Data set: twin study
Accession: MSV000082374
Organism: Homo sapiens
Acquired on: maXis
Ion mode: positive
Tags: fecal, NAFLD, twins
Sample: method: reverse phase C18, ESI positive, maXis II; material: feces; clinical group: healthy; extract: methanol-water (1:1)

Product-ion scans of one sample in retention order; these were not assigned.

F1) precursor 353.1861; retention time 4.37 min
353.1817: 100 / 161.0762: 29 / 239.1149: 22 / 255.0886: 21 / 238.0931: 14 / 250.1157: 14 /
297.1411: 13 / 172.0563: 12 / 204.9934: 11 / 151.0739: 11 / 147.0490: 11 / 275.1584: 11 /
307.0645: 11 / 253.1231: 10 / 161.1350: 9 / 223.1035: 9 / 310.1961: 9 / 251.1070: 9 /
351.0794: 9 / 244.9543: 8 / 315.1146: 8 / 339.2373: 8 / 132.0460: 7 / 137.1308: 7 /
194.0615: 7 / 204.0535: 7 / 160.0653: 7 / 160.0354: 6 / 258.0179: 6 / 349.8322: 6 /
93.0699: 6 / 299.1292: 6 / 321.2259: 6 / 165.0645: 6 / 230.1361: 6 / 351.3046: 5

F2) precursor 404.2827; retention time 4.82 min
134.0248: 100 / 136.0205: 11 / 135.0278: 10 / 102.0526: 9 / 228.1818: 8 / 93.0717: 7 /
334.9746: 7 / 267.0107: 7 / 338.2673: 6 / 177.1734: 6 / 129.1018: 6 / 257.1008: 6 /
275.1949: 5 / 90.0323: 5 / 143.1053: 5 / 402.1462: 5 / 90.0198: 4 / 146.0606: 4 /
330.2348: 4 / 385.2692: 4 / 103.0564: 4 / 123.1205: 3 / 303.2704: 3 / 402.2966: 3

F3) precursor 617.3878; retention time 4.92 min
617.3852: 100 / 277.0859: 29 / 525.3404: 11 / 278.0936: 7 / 323.2511: 6 / 317.1838: 6 /
86.0965: 5 / 288.9323: 5 / 294.2160: 5 / 597.4000: 5 / 525.2466: 5 / 413.9597: 5 /
457.2774: 5 / 179.0764: 4 / 210.0902: 4 / 260.1660: 4 / 535.1218: 4 / 115.0301: 4 /
221.0455: 4 / 319.1831: 4 / 235.0234: 4 / 245.9408: 4 / 287.9455: 4 / 460.4905: 4 /
615.3763: 3 / 259.0753: 3 / 337.1978: 3 / 410.9237: 3 / 269.9581: 3 / 483.3288: 3 /
541.2960: 3 / 470.2365: 3

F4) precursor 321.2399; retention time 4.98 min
321.2365: 100 / 279.1346: 22 / 293.7180: 20 / 283.2506: 15 / 95.0591: 15 / 105.0685: 15 /
298.1093: 13 / 319.2178: 12 / 85.0636: 11 / 153.1622: 11 / 193.1638: 11 / 159.1145: 10 /
118.9424: 10 / 263.2480: 10 / 79.0550: 9 / 255.1053: 9 / 176.0717: 8 / 189.1747: 8 /
128.0654: 7 / 223.0689: 7 / 219.0389: 6

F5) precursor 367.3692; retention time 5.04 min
367.3722: 100 / 86.0945: 18 / 365.2637: 13 / 350.3407: 12 / 365.1279: 11 / 135.1149: 11 /
365.3071: 10 / 277.2063: 10 / 87.0920: 9 / 142.0768: 9 / 250.1035: 8 / 107.0844: 6 /
159.1153: 6 / 332.0244: 5 / 117.0637: 5

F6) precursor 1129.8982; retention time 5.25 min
359.2918: 100 / 149.1303: 15 / 360.3004: 15 / 341.2860: 14 / 249.1862: 13 / 323.2739: 11 /
753.5945: 10 / 195.1383: 10 / 735.5923: 8 / 717.5826: 7 / 163.1464: 7 / 245.2294: 7 /
135.1147: 6 / 177.1626: 6 / 754.6008: 6 / 235.1678: 5 / 121.1003: 5 / 150.1321: 4 /
161.1329: 4 / 133.1043: 4 / 277.2178: 3 / 343.2905: 3 / 342.2877: 3 / 123.1160: 3 /
191.1703: 3 / 718.5958: 3 / 151.1486: 3 / 150.1005: 3 / 303.2449: 3 / 699.5735: 3 /
193.1185: 3 / 206.1613: 2 / 209.1544: 2 / 263.1985: 2 / 264.2026: 2 / 169.1248: 2

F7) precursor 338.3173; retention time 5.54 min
268.3005: 100 / 338.3190: 97 / 269.3040: 21 / 270.3056: 10 / 268.2584: 8 / 157.0851: 7 /
116.9503: 6 / 149.1322: 6 / 99.9869: 6 / 179.9986: 6 / 288.1667: 6 / 294.2675: 5 /
270.1842: 5 / 310.3227: 5 / 336.3083: 5 / 157.0144: 5 / 79.0524: 4 / 132.1031: 4 /
293.2870: 4 / 183.1122: 4 / 245.2299: 4 / 321.2329: 4 / 219.9846: 4 / 131.0000: 3 /
212.1152: 3 / 153.9553: 3 / 254.2804: 3 / 266.7661: 3 / 295.1116: 3 / 206.2020: 3

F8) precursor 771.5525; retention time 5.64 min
397.2722: 100 / 395.2585: 44 / 398.2723: 29 / 234.1591: 8 / 396.2653: 8 / 379.6843: 7 /
402.3800: 7 / 281.1198: 6 / 399.2830: 6 / 465.2834: 6 / 404.3612: 6 / 439.1829: 6 /
315.1784: 6 / 322.3337: 6 / 140.1164: 5 / 474.0338: 5 / 306.9748: 5 / 125.0951: 5 /
170.0489: 5 / 450.2675: 5 / 322.2534: 5 / 358.2812: 5 / 502.2527: 5 / 311.2178: 4 /
366.3022: 4 / 402.1787: 4 / 711.3597: 4 / 406.2029: 4 / 416.1695: 4 / 497.1375: 4 /
505.4128: 4 / 614.4120: 4 / 197.0542: 4 / 448.2270: 4 / 501.2846: 4 / 751.5334: 4

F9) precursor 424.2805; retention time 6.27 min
424.2834: 100 / 406.2808: 7 / 188.0735: 6 / 171.0982: 6 / 121.0612: 6 / 300.2024: 6 /
147.0103: 5 / 329.2007: 5 / 116.9617: 5 / 109.1003: 4 / 114.0262: 4 / 340.3083: 4 /
346.2957: 4 / 366.2061: 4 / 129.1272: 4 / 307.3032: 4 / 166.0851: 4 / 294.1790: 4 /
377.3228: 4 / 158.0073: 4 / 311.2058: 3 / 226.0511: 3 / 341.0281: 3 / 244.0818: 3 /
311.1866: 3 / 421.3658: 2 / 221.1216: 2

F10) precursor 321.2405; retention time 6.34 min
321.2407: 100 / 317.2066: 11 / 299.1823: 7 / 131.9712: 6 / 299.0200: 5 / 204.0791: 3 /
230.1233: 3

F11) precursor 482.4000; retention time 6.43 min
482.4009: 100 / 464.3906: 30 / 465.3922: 11 / 336.2299: 2 / 435.3843: 2 / 420.3727: 2 /
282.2254: 2 / 119.0740: 2 / 194.1185: 1 / 480.4013: 1 / 308.2302: 1 / 172.1120: 1 /
436.4016: 1 / 160.1087: 1 / 206.1128: 1 / 295.2302: 1 / 350.2710: 1 / 310.2106: 1 /
466.3946: 1 / 256.1652: 1 / 188.1036: 1 / 158.0924: 1 / 174.0913: 1 / 238.0743: 1 /
322.2130: 1 / 411.1998: 1 / 131.0764: 1 / 337.2370: 1 / 464.2962: 1 / 146.0974: 1 /
159.1098: 1

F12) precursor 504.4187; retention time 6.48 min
504.4206: 100 / 121.0612: 18 / 228.1395: 13 / 122.0674: 8 / 216.1375: 8 / 223.0733: 5 /
502.4065: 5 / 95.0856: 4 / 239.1942: 4 / 242.1379: 4 / 217.1444: 4 / 229.1413: 4 /
242.1609: 4 / 251.1231: 4 / 326.2099: 4 / 147.1189: 3 / 217.0664: 3 / 501.2315: 3 /
96.0834: 3 / 165.1231: 3 / 244.9556: 3 / 190.0861: 3 / 501.3783: 3 / 334.1759: 3 /
114.0515: 3 / 122.0940: 3 / 234.8733: 3 / 490.4174: 3 / 237.0729: 3 / 352.2458: 3 /
496.2815: 3 / 340.3031: 3 / 463.3077: 3 / 166.0870: 2 / 187.1466: 2 / 382.3455: 2

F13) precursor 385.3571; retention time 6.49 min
385.3581: 100 / 173.1092: 13 / 160.0962: 8 / 150.0589: 8 / 347.2530: 5 / 159.0895: 4 /
243.1839: 3 / 383.3372: 3 / 174.1181: 3 / 368.3410: 3 / 313.1925: 2 / 219.1119: 2 /
298.2972: 2 / 371.3436: 2 / 145.0721: 2 / 185.1069: 2 / 383.2325: 1 / 104.0520: 1 /
187.1209: 1 / 267.3026: 1 / 339.1509: 1 / 348.2591: 1 / 283.0428: 1 / 161.1012: 1 /
181.0856: 1 / 229.1660: 1 / 347.1782: 1 / 118.0634: 1 / 161.1220: 1

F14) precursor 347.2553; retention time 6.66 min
347.2568: 100 / 86.0993: 10 / 284.0170: 7 / 134.0654: 7 / 110.0739: 6 / 106.9959: 5 /
286.0967: 5 / 298.8967: 5 / 231.0785: 4

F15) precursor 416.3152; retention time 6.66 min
166.0872: 100 / 120.0797: 62 / 150.0575: 23 / 416.3133: 13 / 121.0819: 9 / 133.0320: 9 /
167.0879: 8 / 104.0532: 6 / 93.0654: 6 / 414.3038: 5 / 414.4203: 5 / 337.2107: 4 /
110.0697: 4 / 108.0881: 4 / 136.0722: 4 / 152.0751: 4 / 243.8467: 4 / 327.2451: 4 /
95.0802: 3 / 166.0582: 3 / 109.1005: 3 / 83.0715: 3 / 137.1307: 3 / 235.2381: 3 /
156.9857: 3 / 325.2126: 3 / 125.0910: 3 / 152.0424: 3 / 323.9351: 2 / 384.1774: 2 /
107.0483: 2 / 151.0432: 2 / 252.2480: 2 / 367.3090: 2 / 370.3224: 2 / 97.1021: 2

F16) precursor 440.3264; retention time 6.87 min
440.3269: 100 / 165.0920: 15 / 110.9879: 13 / 129.9755: 13 / 125.9685: 12 / 158.0344: 11 /
155.0974: 11 / 175.9831: 11 / 382.3206: 11 / 81.0704: 10 / 189.1715: 10 / 151.1445: 9 /
392.2067: 9 / 193.0827: 9 / 318.2379: 9 / 403.2750: 9 / 428.1170: 9 / 231.2162: 9 /
158.9956: 8 / 331.2139: 8 / 407.2031: 8 / 299.1172: 8 / 349.3190: 7 / 189.0672: 7 /
393.2288: 7 / 119.0844: 7 / 126.0856: 7 / 283.2707: 7 / 355.3248: 7 / 369.1987: 7 /
169.0302: 5 / 372.2485: 5

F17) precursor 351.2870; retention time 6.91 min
351.2902: 100 / 349.2736: 8 / 123.0781: 6 / 86.0591: 5 / 155.0477: 5 / 324.3283: 5 /
95.0826: 3 / 159.1137: 2 / 109.0627: 2 / 304.3022: 2 / 322.3086: 2 / 293.2831: 2 /
347.8997: 2 / 313.2935: 1

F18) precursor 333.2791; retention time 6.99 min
333.2812: 100 / 95.0836: 30 / 93.0677: 28 / 79.0537: 25 / 121.0981: 21 / 107.0849: 20 /
137.1304: 19 / 133.1040: 17 / 191.1915: 17 / 109.0965: 17 / 177.1733: 16 / 81.0698: 15 /
195.1108: 15 / 132.0999: 14 / 185.1432: 14 / 203.1810: 14 / 150.0853: 14 / 231.1706: 14 /
92.0532: 13 / 204.1422: 13 / 129.0875: 12 / 149.1304: 12 / 95.0035: 12 / 105.0667: 11 /
111.0791: 11 / 144.0941: 11 / 109.0716: 11 / 159.1181: 11 / 202.8521: 11 / 235.1611: 11 /
250.1966: 11 / 84.9245: 10 / 84.9997: 10 / 131.0816: 10 / 130.0707: 10 / 167.1050: 10

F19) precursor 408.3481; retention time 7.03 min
118.0841: 100 / 406.3205: 21 / 83.0840: 16 / 291.2684: 13 / 119.0884: 12 / 362.3374: 12 /
406.2301: 10 / 167.1384: 10 / 348.2904: 10 / 292.2765: 9 / 133.0948: 8 / 137.0944: 8 /
349.2677: 8 / 365.1726: 8 / 95.0794: 7 / 109.0962: 7 / 261.0910: 6 / 360.3229: 6 /
178.1552: 5

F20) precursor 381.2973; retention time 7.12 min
381.2983: 100 / 339.1866: 26 / 341.1699: 15 / 176.9874: 13 / 337.1752: 13 / 167.0347: 11 /
159.0133: 9 / 126.0860: 8 / 169.0086: 8 / 217.0418: 8 / 118.0606: 7 / 156.9939: 7 /
132.9932: 6 / 203.1044: 6 / 217.1941: 6 / 154.9878: 6 / 171.0323: 6 / 186.9957: 6 /
199.0358: 6 / 201.0210: 6 / 128.9838: 5 / 131.0096: 5 / 191.9230: 5 / 203.0103: 5 /
204.9955: 5 / 219.0295: 5 / 235.0999: 5 / 259.0923: 5 / 165.0173: 5 / 177.9867: 5 /
193.0532: 5 / 379.1184: 5 / 132.0842: 4 / 198.9984: 4 / 215.0393: 4 / 255.0864: 4

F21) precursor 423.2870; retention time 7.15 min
423.2901: 100 / 86.0955: 16 / 132.1006: 14 / 120.0797: 11 / 123.0821: 9 / 221.1099: 9 /
147.1160: 6 / 165.0932: 6 / 421.3199: 5

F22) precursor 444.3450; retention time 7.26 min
444.3468: 100 / 150.0576: 19 / 104.0513: 15 / 394.3333: 11 / 133.0312: 11 / 197.0812: 10 /
385.0536: 7 / 187.0990: 6 / 205.0451: 6 / 226.0807: 6 / 320.1697: 6 / 355.2683: 6 /
405.2146: 6 / 128.0263: 4

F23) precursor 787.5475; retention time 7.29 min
787.5486: 100 / 413.2666: 28 / 414.2686: 6 / 785.5367: 6 / 397.2791: 5 / 784.4526: 5 /
191.0275: 4 / 101.0554: 4 / 156.0812: 4 / 253.0532: 4 / 236.1149: 4 / 145.0998: 4 /
484.3479: 4 / 298.9319: 3 / 323.2230: 3 / 486.2920: 3 / 295.2087: 3 / 454.3251: 3 /
173.9813: 3 / 289.9036: 3 / 354.2495: 3 / 419.3420: 3 / 426.3333: 3 / 783.5164: 3 /
785.4708: 3 / 399.1535: 3 / 522.4014: 3 / 624.3240: 3 / 435.1357: 3 / 644.3846: 3 /
677.4779: 3 / 766.6038: 2 / 435.3631: 2 / 508.3870: 2 / 167.1391: 2 / 337.3300: 2

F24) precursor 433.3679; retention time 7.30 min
151.0735: 100 / 205.1189: 15 / 123.0784: 11 / 191.1044: 11 / 177.0873: 8 / 163.0757: 5 /
122.0727: 3 / 152.0829: 3 / 112.0396: 3 / 173.0586: 3 / 123.0407: 3 / 207.7593: 3 /
95.0843: 3 / 99.1198: 3 / 388.2903: 3 / 145.0979: 2 / 206.1232: 2 / 107.0833: 2 /
147.1041: 2 / 203.1040: 2 / 221.0774: 2 / 266.1814: 2 / 433.3700: 2

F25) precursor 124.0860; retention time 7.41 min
124.0858: 100 / 123.0908: 12 / 124.0379: 10

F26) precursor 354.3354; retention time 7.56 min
354.3355: 100 / 86.0618: 10 / 326.3416: 10 / 324.3286: 9 / 280.2965: 9 / 294.3191: 9 /
297.1352: 9 / 336.3307: 9 / 113.0255: 8 / 218.8649: 7 / 278.2787: 7 / 324.3039: 6 /
308.3294: 6 / 98.0587: 5 / 283.3155: 5 / 332.3104: 4 / 310.3566: 4

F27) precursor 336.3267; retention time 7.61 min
336.3279: 100 / 334.3128: 47 / 280.2693: 7 / 81.0699: 7 / 98.0576: 6 / 126.0935: 6 /
121.1021: 5 / 262.2577: 5 / 318.3172: 4 / 154.1196: 4 / 83.0752: 4 / 109.1024: 3 /
281.2694: 3 / 95.0474: 3 / 334.7473: 3 / 81.0321: 3 / 105.0670: 3 / 133.0800: 3 /
84.0394: 3 / 334.2603: 2 / 95.0828: 2 / 166.1761: 2 / 131.0852: 2

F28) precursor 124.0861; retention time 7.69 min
124.0844: 100 / 123.0789: 10 / 124.0373: 10

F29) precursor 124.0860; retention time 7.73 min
124.0845: 100 / 83.0549: 6

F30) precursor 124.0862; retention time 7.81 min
124.0861: 100 / 83.0608: 15

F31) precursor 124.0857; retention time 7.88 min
124.0860: 100 / 84.0428: 12

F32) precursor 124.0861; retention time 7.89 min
124.0859: 100 / 82.0610: 5

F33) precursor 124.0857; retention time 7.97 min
124.0850: 100 / 114.8615: 10

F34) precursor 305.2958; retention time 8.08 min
305.2974: 100 / 123.0931: 43 / 122.0832: 23 / 290.2740: 11 / 149.1089: 6 / 177.1328: 6 /
206.1831: 5 / 249.0139: 4

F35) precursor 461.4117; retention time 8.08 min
336.3270: 100 / 318.3152: 17 / 83.0853: 14 / 337.3331: 13 / 267.2901: 9 / 335.2400: 8 /
228.1387: 7 / 280.1291: 6 / 121.0990: 6 / 220.1091: 5 / 236.0411: 5 / 127.0964: 5 /
166.1588: 5 / 203.1160: 5 / 443.3933: 5 / 181.0821: 4 / 194.0201: 4 / 219.2105: 4 /
336.3653: 4 / 95.0767: 4 / 102.0943: 4 / 351.9641: 4 / 97.0637: 4 / 401.3372: 4 /
215.1792: 4 / 319.2962: 3 / 338.3390: 3 / 269.1302: 3 / 278.2896: 3 / 349.2377: 3 /
385.0905: 3 / 112.1044: 3 / 161.1343: 3 / 152.1457: 3 / 289.2749: 3 / 459.2121: 2

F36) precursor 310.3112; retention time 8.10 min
308.2527: 100 / 149.1107: 85 / 85.1097: 82 / 193.0841: 76 / 140.1537: 73 / 105.0704: 70 /
123.0393: 64 / 83.0862: 61 / 184.8851: 52

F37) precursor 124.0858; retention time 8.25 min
124.0852: 100 / 83.0597: 8 / 107.0608: 4

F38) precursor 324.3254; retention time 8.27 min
324.3271: 100 / 218.0540: 15 / 237.1059: 12 / 266.2902: 10 / 294.2763: 10 / 280.2934: 9 /
322.1754: 9 / 84.0808: 7

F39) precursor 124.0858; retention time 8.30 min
124.0871: 100 / 83.0591: 5

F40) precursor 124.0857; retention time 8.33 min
124.0858: 100 / 84.0633: 4
